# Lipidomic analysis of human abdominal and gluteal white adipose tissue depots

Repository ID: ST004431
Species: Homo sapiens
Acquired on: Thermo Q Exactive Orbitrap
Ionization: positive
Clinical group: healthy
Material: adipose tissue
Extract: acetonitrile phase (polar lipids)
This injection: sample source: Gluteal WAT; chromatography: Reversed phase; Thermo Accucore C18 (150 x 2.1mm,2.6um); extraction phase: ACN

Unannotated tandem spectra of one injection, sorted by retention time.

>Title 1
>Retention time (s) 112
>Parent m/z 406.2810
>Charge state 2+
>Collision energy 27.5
185.0813 ... 999
129.0186 ... 382
102.0919 ... 345
245.1386 ... 199
259.1545 ... 198
144.1023 ... 198
66.3555 ... 157
123.1171 ... 147
212.1188 ... 107
96.9641 ... 77
585.3757 ... 71
164.9206 ... 68
146.1176 ... 59
284.1861 ... 56
202.1076 ... 53
62.0609 ... 52
157.0134 ... 46
184.1699 ... 40
87.0447 ... 40
80.9486 ... 37
629.3994 ... 36
356.7307 ... 35
90.9772 ... 33
255.6857 ... 32
551.5132 ... 29
229.4165 ... 28
256.1912 ... 27
317.4995 ... 26
105.1314 ... 26
87.8547 ... 25
284.6825 ... 25
84.5209 ... 25
58.4476 ... 25
145.3393 ... 25
764.5145 ... 24
59.5948 ... 24

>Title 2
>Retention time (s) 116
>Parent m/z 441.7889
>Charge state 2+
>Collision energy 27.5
102.0919 ... 999
216.1234 ... 807
334.7281 ... 759
123.1172 ... 566
202.1078 ... 340
284.6838 ... 319
441.7889 ... 269
585.3752 ... 227
335.2295 ... 212
234.1782 ... 202
284.1864 ... 195
485.2874 ... 192
81.0706 ... 169
184.1338 ... 143
391.7445 ... 139
84.0815 ... 129
699.4078 ... 120
184.1700 ... 115
285.1823 ... 110
357.1475 ... 99
220.9348 ... 98
66.2217 ... 92
291.1942 ... 90
159.0657 ... 85
90.9773 ... 78
288.9229 ... 73
302.1968 ... 70
193.1390 ... 65
62.0610 ... 58
217.1271 ... 58
385.2701 ... 54
298.2021 ... 52
392.2454 ... 52
586.3784 ... 49
143.0945 ... 49
89.0604 ... 48

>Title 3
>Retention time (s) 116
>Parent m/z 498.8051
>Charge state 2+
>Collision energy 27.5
216.1235 ... 999
391.7443 ... 420
123.1173 ... 378
284.6839 ... 314
164.9209 ... 313
202.1078 ... 284
294.8788 ... 175
284.1862 ... 143
699.4084 ... 139
485.2871 ... 138
291.1941 ... 132
81.0707 ... 118
498.8044 ... 103
96.9644 ... 101
84.0815 ... 99
159.0655 ... 89
226.9521 ... 85
392.2463 ... 83
285.1826 ... 78
250.1548 ... 75
184.1331 ... 74
298.2030 ... 73
362.8656 ... 63
158.9645 ... 60
133.0862 ... 45
176.0924 ... 43
90.9773 ... 42
115.0395 ... 41
742.4482 ... 37
102.0920 ... 37
528.3288 ... 36
89.0604 ... 35
242.1396 ... 30
166.1593 ... 28
217.1271 ... 28
367.2606 ... 28

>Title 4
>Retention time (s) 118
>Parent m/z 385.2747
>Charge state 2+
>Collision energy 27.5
102.0920 ... 999
385.2740 ... 345
123.1174 ... 225
202.1079 ... 159
585.3760 ... 155
335.2298 ... 155
586.3794 ... 140
234.1781 ... 109
334.7285 ... 106
284.1861 ... 90
103.0954 ... 86
62.0610 ... 79
184.1700 ... 74
193.1387 ... 63
81.0706 ... 62
234.6800 ... 52
164.9210 ... 49
128.1074 ... 44
66.3838 ... 41
84.0814 ... 38
302.1974 ... 38
285.1877 ... 35
329.1469 ... 31
284.6835 ... 29
184.1335 ... 28
485.2875 ... 27
124.1206 ... 27
232.9084 ... 26
324.3269 ... 24
486.2903 ... 24
180.8949 ... 24
360.8947 ... 24
324.2173 ... 23
85.0654 ... 22
314.7125 ... 22

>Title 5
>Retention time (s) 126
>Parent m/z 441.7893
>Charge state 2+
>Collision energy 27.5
102.0919 ... 999
216.1235 ... 935
334.7283 ... 879
123.1173 ... 765
202.1079 ... 497
284.6837 ... 392
441.7894 ... 390
335.2299 ... 316
585.3763 ... 263
234.1780 ... 253
485.2870 ... 243
284.1861 ... 222
391.7443 ... 220
184.1336 ... 187
81.0706 ... 180
184.1702 ... 151
357.1476 ... 139
84.0815 ... 136
699.4069 ... 135
285.1840 ... 131
159.0656 ... 124
220.9351 ... 122
291.1941 ... 107
193.1389 ... 105
586.3821 ... 87
90.9773 ... 81
628.4156 ... 81
385.2705 ... 76
288.9221 ... 74
264.6685 ... 71
302.1964 ... 67
245.1501 ... 65
62.0609 ... 65
234.6799 ... 64
96.9622 ... 61
107.9675 ... 58

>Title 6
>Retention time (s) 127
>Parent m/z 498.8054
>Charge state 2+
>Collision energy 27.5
216.1235 ... 999
123.1173 ... 439
164.9208 ... 368
391.7442 ... 355
284.6837 ... 343
202.1078 ... 269
294.8793 ... 187
485.2871 ... 170
699.4073 ... 144
291.1942 ... 118
284.1866 ... 115
392.2458 ... 113
184.1337 ... 110
362.8665 ... 109
81.0706 ... 97
84.0814 ... 95
159.0657 ... 87
285.1841 ... 84
498.8046 ... 81
226.9525 ... 74
250.1548 ... 71
217.1268 ... 70
298.2015 ... 66
158.9646 ... 56
89.0604 ... 55
115.0394 ... 55
176.0922 ... 55
245.1503 ... 54
416.2287 ... 54
96.9651 ... 47
90.9773 ... 47
242.1394 ... 42
742.4490 ... 41
133.0863 ... 39
166.1596 ... 37
291.6957 ... 35

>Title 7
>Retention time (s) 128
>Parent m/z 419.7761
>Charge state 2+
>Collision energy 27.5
312.7150 ... 999
216.1237 ... 709
123.1173 ... 603
202.1078 ... 520
195.1232 ... 470
135.1173 ... 450
65.8072 ... 328
541.3500 ... 326
419.7754 ... 312
140.1436 ... 299
313.2166 ... 275
212.1649 ... 249
89.0603 ... 210
84.0815 ... 194
191.1799 ... 187
341.2450 ... 177
96.9643 ... 175
81.0705 ... 175
151.0968 ... 141
284.1859 ... 140
485.2875 ... 140
133.0863 ... 137
258.1711 ... 125
95.0862 ... 120
171.1257 ... 115
249.8983 ... 114
109.1017 ... 109
184.1336 ... 105
65.8091 ... 90
107.0862 ... 87
164.9208 ... 86
121.1016 ... 85
423.3223 ... 83
159.0654 ... 82
245.1498 ... 75
166.1596 ... 73

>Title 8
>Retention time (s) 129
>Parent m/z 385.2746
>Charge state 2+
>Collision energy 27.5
102.0919 ... 999
385.2738 ... 326
123.1173 ... 176
585.3762 ... 157
335.2296 ... 129
202.1079 ... 121
586.3787 ... 101
334.7285 ... 95
234.1779 ... 79
103.0953 ... 72
284.1861 ... 64
184.1699 ... 60
81.0705 ... 57
62.0609 ... 57
234.6798 ... 51
164.9210 ... 46
66.1176 ... 45
128.1071 ... 42
84.0814 ... 39
193.1387 ... 38
324.3268 ... 37
285.1869 ... 31
96.9638 ... 31
193.6406 ... 30
485.2875 ... 30
284.6836 ... 29
66.1157 ... 27
180.8946 ... 26
360.8923 ... 25
302.1964 ... 23
57.0707 ... 20

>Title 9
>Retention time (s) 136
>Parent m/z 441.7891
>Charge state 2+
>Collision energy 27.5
102.0920 ... 999
216.1236 ... 980
334.7282 ... 867
123.1173 ... 666
441.7890 ... 398
202.1078 ... 391
284.6839 ... 381
357.1476 ... 257
585.3757 ... 254
234.1781 ... 241
284.1861 ... 241
65.6130 ... 221
335.2301 ... 215
485.2868 ... 204
184.1337 ... 192
391.7441 ... 185
89.0604 ... 170
81.0707 ... 166
133.0863 ... 162
220.9350 ... 159
699.4091 ... 143
184.1702 ... 127
84.0815 ... 115
285.1837 ... 110
159.0656 ... 103
90.9772 ... 103
62.0609 ... 88
288.9228 ... 82
628.4176 ... 78
96.9650 ... 77
193.1391 ... 69
385.2708 ... 68
217.1275 ... 68
586.3775 ... 67
291.1936 ... 66
166.1594 ... 66

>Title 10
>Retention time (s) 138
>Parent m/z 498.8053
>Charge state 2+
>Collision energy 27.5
216.1235 ... 999
164.9209 ... 444
123.1172 ... 383
284.6837 ... 359
265.1228 ... 348
391.7440 ... 340
202.1078 ... 260
294.8792 ... 179
485.2866 ... 167
291.1939 ... 156
699.4067 ... 138
133.0863 ... 132
284.1866 ... 129
89.0604 ... 115
498.8054 ... 113
171.0809 ... 113
81.0707 ... 96
285.1847 ... 95
226.9518 ... 94
362.8665 ... 93
84.0815 ... 88
392.2460 ... 88
90.9773 ... 86
159.0655 ... 84
184.1338 ... 83
158.9644 ... 83
217.1268 ... 77
250.1548 ... 65
115.0395 ... 60
298.2014 ... 52
102.0920 ... 45
131.0497 ... 45
166.1596 ... 43
242.1390 ... 43
176.0925 ... 42
700.4076 ... 40

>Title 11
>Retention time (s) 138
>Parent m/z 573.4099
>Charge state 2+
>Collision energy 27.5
89.0603 ... 999
133.0863 ... 968
177.1124 ... 381
96.9634 ... 364
87.0449 ... 181
105.0704 ... 137
164.9211 ... 135
149.1178 ... 130
291.2325 ... 106
352.8383 ... 98
247.2068 ... 97
85.1019 ... 96
117.0916 ... 93
368.8238 ... 84
300.8965 ... 82
221.1392 ... 77
711.9089 ... 69
371.1656 ... 67
232.9087 ... 65
535.3537 ... 65
97.1017 ... 65
793.0777 ... 65
800.7485 ... 64
80.9487 ... 61
215.1281 ... 59
294.8789 ... 59
783.9426 ... 57
401.9262 ... 56
87.6988 ... 55
102.0683 ... 55
165.0919 ... 55
705.7770 ... 53
453.0935 ... 53
221.2271 ... 52
124.1946 ... 51
111.9419 ... 50

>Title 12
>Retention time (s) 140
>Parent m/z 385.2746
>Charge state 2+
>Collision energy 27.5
102.0919 ... 999
385.2740 ... 303
123.1173 ... 206
585.3759 ... 172
586.3794 ... 147
234.1782 ... 136
334.7281 ... 122
65.8091 ... 117
202.1079 ... 116
62.0609 ... 87
184.1700 ... 86
335.2296 ... 85
284.1862 ... 80
81.0706 ... 77
103.0953 ... 69
193.1386 ... 64
164.9208 ... 63
128.1076 ... 57
96.9637 ... 54
324.3269 ... 50
234.6798 ... 47
84.0815 ... 43
284.6840 ... 41
329.1479 ... 40
302.1969 ... 40
485.2866 ... 36
184.1333 ... 30
124.1207 ... 30
232.9083 ... 29
273.0287 ... 27
360.8925 ... 27
180.8949 ... 24
248.8828 ... 22
57.0707 ... 21
318.8455 ... 21
324.2177 ... 21
